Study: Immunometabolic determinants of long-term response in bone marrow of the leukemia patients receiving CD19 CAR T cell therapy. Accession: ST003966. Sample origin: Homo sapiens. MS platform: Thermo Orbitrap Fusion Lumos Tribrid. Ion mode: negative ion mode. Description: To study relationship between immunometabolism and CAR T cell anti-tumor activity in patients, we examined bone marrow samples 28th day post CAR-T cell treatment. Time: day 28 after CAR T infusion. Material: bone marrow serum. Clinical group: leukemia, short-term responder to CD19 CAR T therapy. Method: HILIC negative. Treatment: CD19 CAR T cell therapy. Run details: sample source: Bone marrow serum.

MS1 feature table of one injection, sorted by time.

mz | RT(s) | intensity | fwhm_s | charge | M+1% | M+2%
73.029 | 510 | 8.0e5 | 76 | - | - | -
161.009 | 510 | 2.6e5 | 4 | - | - | -
162.015 | 510 | 1.6e5 | 3 | - | - | -
649.217 | 510 | 1.5e5 | 5 | 1 | 25 | -
395.116 | 511 | 3.4e5 | 3 | 1 | 13 | -
203.020 | 511 | 2.7e5 | 8 | - | - | -
371.072 | 511 | 1.5e5 | 6 | 1 | 11 | 34
218.067 | 511 | 9.1e4 | 3 | - | - | -
205.017 | 511 | 8.8e4 | 7 | - | - | -
319.027 | 512 | 1.1e6 | 3 | 1 | 9 | 7
155.002 | 512 | 2.9e5 | 5 | - | - | -
356.155 | 512 | 2.2e5 | 3 | - | - | -
230.039 | 512 | 1.6e5 | 6 | - | - | -
293.114 | 512 | 1.3e5 | 3 | - | - | -
378.994 | 512 | 7.7e4 | 5 | - | - | -
188.104 | 512 | 7.1e5 | 3 | 1 | 8 | -
145.098 | 512 | 2.3e5 | 3 | - | - | -
300.073 | 512 | 1.2e5 | 3 | - | - | -
397.005 | 512 | 1.1e5 | 5 | - | - | -
440.138 | 513 | 3.4e5 | 3 | 1 | 16 | -
272.995 | 513 | 2.5e5 | 3 | - | - | -
446.152 | 513 | 4.4e5 | 3 | 1 | 17 | -
399.111 | 513 | 3.2e5 | 3 | 1 | 13 | -
487.179 | 513 | 2.9e5 | 4 | 1 | 22 | -
354.090 | 513 | 2.4e5 | 4 | 1 | 11 | -
182.013 | 513 | 1.4e5 | 4 | - | - | -
279.000 | 513 | 1.4e5 | 4 | 1 | 21 | -
358.085 | 513 | 1.3e5 | 2 | - | - | -
313.063 | 513 | 1.0e5 | 3 | - | - | -
186.038 | 514 | 7.7e5 | 4 | 1 | 7 | -
355.978 | 514 | 1.9e5 | 4 | 1 | 17 | -
189.013 | 514 | 1.4e5 | 3 | - | - | -
337.967 | 514 | 1.3e5 | 3 | - | - | -
279.997 | 514 | 1.1e5 | 4 | - | - | -
320.048 | 514 | 8.4e4 | 4 | - | - | -
161.994 | 514 | 8.2e4 | 4 | - | - | -
176.981 | 514 | 1.3e5 | 3 | - | - | -
268.041 | 514 | 1.1e5 | 4 | - | - | -
345.032 | 514 | 8.6e4 | 3 | - | - | -
309.068 | 515 | 1.6e5 | 6 | - | - | -
258.071 | 516 | 5.7e5 | 3 | 1 | 9 | -
148.061 | 516 | 2.2e5 | 4 | - | - | -
299.097 | 516 | 1.2e6 | 4 | 1 | 10 | -
284.099 | 516 | 3.6e5 | 4 | 1 | 14 | -
381.101 | 516 | 1.1e5 | 4 | - | - | -
114.020 | 517 | 8.0e5 | 3 | - | - | -
305.012 | 517 | 5.0e5 | 5 | 1 | 10 | 9
95.025 | 517 | 2.5e5 | 4 | - | - | -
325.125 | 517 | 2.2e5 | 3 | - | - | -
369.083 | 517 | 2.0e5 | 3 | 1 | 23 | -
367.085 | 517 | 1.7e5 | 3 | - | - | -
227.104 | 517 | 1.5e5 | 18 | 1 | 16 | -
293.049 | 517 | 1.4e5 | 3 | - | - | -
453.133 | 517 | 1.3e5 | 3 | - | - | -
189.005 | 517 | 1.0e5 | 4 | - | - | -
382.989 | 517 | 9.4e4 | 4 | - | - | -
430.694 | 517 | 7.8e4 | 2 | - | - | -
111.020 | 517 | 7.7e4 | 4 | - | - | -
213.049 | 517 | 1.3e6 | 4 | 1 | 8 | -
174.041 | 517 | 1.1e6 | 3 | 1 | 6 | -
311.110 | 517 | 7.8e5 | 3 | 1 | 11 | -
161.046 | 517 | 6.2e5 | 5 | 1 | 7 | -
295.052 | 517 | 2.2e5 | 4 | - | - | -
439.118 | 517 | 1.8e5 | 3 | - | - | -
269.088 | 517 | 1.3e5 | 3 | - | - | -
242.052 | 517 | 1.2e5 | 3 | - | - | -
132.043 | 517 | 1.2e5 | 3 | - | - | -
234.002 | 517 | 1.1e5 | 3 | - | - | -
99.009 | 517 | 1.0e5 | 5 | - | - | -
168.030 | 517 | 9.3e4 | 3 | - | - | -
473.163 | 518 | 3.9e5 | 3 | 1 | 19 | -
221.067 | 518 | 1.5e5 | 9 | - | - | -
161.057 | 518 | 9.0e4 | 4 | - | - | -
377.056 | 518 | 8.6e4 | 4 | - | - | -
308.099 | 519 | 3.3e5 | 4 | 1 | 12 | -
377.086 | 519 | 2.9e5 | 3 | 1 | 19 | 35
188.056 | 519 | 2.4e5 | 3 | - | - | -
341.109 | 519 | 1.0e5 | 3 | - | - | -
344.015 | 519 | 1.0e5 | 2 | - | - | -
167.997 | 519 | 7.7e5 | 3 | - | - | -
259.013 | 519 | 2.2e5 | 3 | - | - | -
329.108 | 519 | 1.2e5 | 3 | - | - | -
189.979 | 519 | 1.0e5 | 3 | - | - | -
404.105 | 519 | 9.0e4 | 3 | - | - | -
328.124 | 520 | 6.8e5 | 3 | 1 | 11 | -
387.057 | 520 | 1.1e5 | 2 | - | - | -
257.076 | 520 | 9.5e4 | 3 | - | - | -
516.205 | 520 | 9.1e4 | 3 | - | - | -
165.040 | 520 | 4.0e5 | 13 | - | - | -
357.083 | 520 | 2.9e5 | 3 | 1 | 16 | -
372.150 | 520 | 1.4e5 | 2 | - | - | -
411.127 | 520 | 1.3e5 | 2 | - | - | -
157.062 | 520 | 1.2e5 | 3 | - | - | -
210.065 | 520 | 8.5e4 | 3 | - | - | -
349.184 | 521 | 9.4e5 | 3 | - | - | -
227.115 | 521 | 4.5e5 | 3 | 1 | 9 | -
342.140 | 521 | 3.7e5 | 4 | 1 | 12 | -
348.054 | 521 | 3.7e5 | 3 | 1 | 13 | 11
338.095 | 521 | 3.4e5 | 4 | 1 | 9 | -
147.030 | 521 | 2.7e5 | 5 | - | - | -
453.170 | 521 | 2.0e5 | 3 | - | - | -
232.047 | 521 | 1.6e5 | 4 | - | - | -
568.245 | 521 | 1.3e5 | 2 | - | - | -
259.066 | 521 | 8.0e4 | 3 | - | - | -
162.077 | 521 | 2.3e5 | 3 | - | - | -
420.098 | 521 | 9.7e4 | 4 | - | - | -
301.113 | 521 | 9.2e4 | 4 | - | - | -
325.114 | 522 | 1.7e5 | 3 | - | - | -
361.091 | 522 | 9.0e4 | 3 | - | - | -
129.019 | 523 | 1.1e5 | 14 | - | - | -
245.114 | 523 | 2.6e5 | 2 | - | - | -
267.096 | 523 | 2.0e5 | 2 | - | - | -
194.906 | 523 | 1.5e5 | 11 | - | - | -
401.130 | 523 | 1.5e5 | 3 | - | - | -
252.979 | 523 | 7.9e4 | 7 | - | - | -
235.954 | 524 | 1.0e5 | 17 | - | - | -
115.004 | 525 | 3.3e5 | 3 | - | - | -
208.935 | 525 | 6.6e5 | 8 | - | - | -
205.083 | 525 | 3.0e5 | 3 | - | - | -
254.961 | 525 | 3.0e5 | 7 | - | - | -
210.931 | 525 | 2.9e5 | 8 | - | - | -
233.924 | 525 | 2.3e5 | 8 | - | - | -
234.921 | 525 | 2.0e5 | 7 | - | - | -
286.951 | 525 | 1.2e5 | 17 | - | - | -
309.108 | 525 | 1.1e5 | 3 | - | - | -
387.027 | 525 | 8.7e4 | 7 | - | - | -
197.007 | 525 | 7.9e4 | 3 | - | - | -
292.892 | 526 | 3.9e5 | 7 | - | - | -
286.912 | 526 | 3.3e5 | 7 | - | - | -
174.954 | 526 | 2.6e5 | 8 | - | - | -
223.020 | 526 | 2.2e5 | 9 | - | - | -
358.946 | 526 | 1.2e5 | 6 | - | - | -
336.910 | 526 | 9.6e4 | 6 | 1 | 19 | -
254.982 | 526 | 1.3e6 | 3 | 1 | 7 | 5
234.976 | 526 | 6.0e5 | 24 | - | - | -
154.947 | 526 | 5.8e5 | 9 | - | - | -
196.994 | 526 | 5.4e5 | 8 | - | - | -
256.961 | 526 | 3.1e5 | 7 | - | - | -
173.957 | 526 | 2.5e5 | 9 | - | - | -
232.979 | 526 | 2.2e5 | 8 | - | - | -
305.023 | 526 | 2.1e5 | 8 | 1 | 10 | -
314.928 | 526 | 2.0e5 | 7 | 1 | 19 | 24
310.902 | 526 | 2.0e5 | 7 | 1 | 22 | 15
250.982 | 526 | 1.8e5 | 7 | - | - | -
267.072 | 526 | 1.7e5 | 4 | - | - | -
292.946 | 526 | 1.6e5 | 8 | - | - | -
288.909 | 526 | 1.6e5 | 7 | - | - | -
194.989 | 526 | 1.4e5 | 25 | - | - | -
276.943 | 526 | 1.3e5 | 8 | - | - | -
276.964 | 526 | 8.4e4 | 3 | - | - | -
336.964 | 526 | 8.2e4 | 7 | - | - | -
236.971 | 527 | 2.1e5 | 25 | - | - | -
382.101 | 527 | 1.4e5 | 3 | - | - | -
262.990 | 527 | 9.3e4 | 10 | - | - | -
370.869 | 527 | 9.3e4 | 7 | - | - | -
146.966 | 527 | 7.9e4 | 6 | - | - | -
141.020 | 527 | 1.4e5 | 38 | - | - | -
98.972 | 527 | 1.2e5 | 23 | - | - | -
396.115 | 528 | 1.8e5 | 3 | - | - | -
236.065 | 528 | 3.0e5 | 10 | - | - | -
156.991 | 528 | 8.2e4 | 39 | - | - | -
258.047 | 529 | 1.2e5 | 9 | - | - | -
269.002 | 529 | 4.0e5 | 3 | - | - | -
139.038 | 529 | 2.5e5 | 4 | - | - | -
205.009 | 529 | 2.4e5 | 4 | - | - | -
176.044 | 529 | 2.3e5 | 5 | 1 | 6 | -
203.030 | 529 | 1.7e5 | 3 | - | - | -
287.012 | 529 | 1.7e5 | 5 | 1 | 9 | -
256.068 | 529 | 1.5e5 | 4 | - | - | -
137.058 | 529 | 1.2e5 | 3 | - | - | -
285.033 | 529 | 8.3e4 | 3 | - | - | -
269.984 | 530 | 1.7e5 | 3 | - | - | -
152.002 | 530 | 1.7e5 | 3 | - | - | -
166.984 | 530 | 1.6e5 | 16 | - | - | -
248.102 | 531 | 1.8e5 | 4 | - | - | -
314.074 | 531 | 1.1e5 | 4 | - | - | -
250.081 | 532 | 9.1e5 | 7 | 1 | 9 | -
345.129 | 532 | 2.8e5 | 6 | 1 | 12 | -
359.145 | 532 | 2.4e5 | 5 | 1 | 14 | -
281.027 | 532 | 1.2e5 | 3 | - | - | -
331.114 | 532 | 1.2e5 | 9 | - | - | -
342.043 | 533 | 3.2e5 | 6 | 1 | 11 | 19
332.084 | 533 | 1.2e5 | 7 | - | - | -
286.951 | 533 | 1.0e5 | 4 | - | - | -
275.039 | 533 | 3.3e5 | 5 | 1 | 10 | -
208.935 | 533 | 2.8e5 | 6 | - | - | -
343.067 | 533 | 2.3e5 | 2 | 1 | 20 | -
286.912 | 533 | 1.0e5 | 4 | - | - | -
365.051 | 533 | 9.4e4 | 4 | - | - | -
328.028 | 533 | 8.7e4 | 6 | - | - | -
508.745 | 534 | 3.2e5 | 3 | 2 | 60 | -
131.035 | 534 | 2.2e5 | 13 | 1 | 7 | -
384.103 | 534 | 1.8e5 | 4 | 1 | 16 | -
370.087 | 534 | 1.5e5 | 5 | - | - | -
322.113 | 534 | 1.3e5 | 3 | - | - | -
396.115 | 534 | 1.2e5 | 3 | - | - | -
409.060 | 534 | 1.2e5 | 3 | - | - | -
308.098 | 534 | 1.1e5 | 3 | - | - | -
305.012 | 534 | 1.0e5 | 3 | - | - | -
347.071 | 534 | 8.1e4 | 2 | - | - | -
